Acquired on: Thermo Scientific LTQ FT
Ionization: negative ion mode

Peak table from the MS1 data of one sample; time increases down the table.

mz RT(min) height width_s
568.073 32.72 5.3e3 77
757.201 32.75 2.8e4 13
823.328 32.75 5.9e3 13
283.061 32.78 3.6e4 11
430.115 32.78 2.4e4 9
1045.440 32.78 7.1e3 8
621.279 32.78 5.9e3 14
729.826 32.78 4.9e3 8
416.099 32.80 2.2e4 11
1050.555 32.80 5.8e3 6
1182.563 32.83 2.2e4 12
1164.551 32.83 1.6e4 12
509.298 32.83 8.6e3 12
1270.527 32.83 8.6e3 6
693.166 32.85 3.7e4 12
799.144 32.85 2.8e4 12
647.161 32.85 1.6e4 15
615.150 32.85 1.3e4 11
1017.457 32.85 9.9e3 11
617.146 32.85 4.7e3 12
1186.471 32.88 3.0e4 12
737.326 32.88 1.3e4 22
795.312 32.88 1.1e4 9
507.282 32.88 9.6e3 15
1196.589 32.90 2.9e4 11
1282.509 32.90 2.7e4 11
1210.507 32.90 2.3e4 11
739.241 32.90 1.6e4 14
655.190 32.90 1.5e4 15
647.082 32.90 1.4e4 12
1145.338 32.90 1.3e4 8
669.123 32.90 1.1e4 17
691.264 32.90 8.2e3 19
1170.546 32.90 7.8e3 12
1152.328 32.90 7.3e3 5
701.238 32.90 6.8e3 9
855.112 32.90 6.1e3 19
1412.629 32.93 3.4e4 8
693.235 32.93 3.2e4 12
1288.523 32.93 2.7e4 11
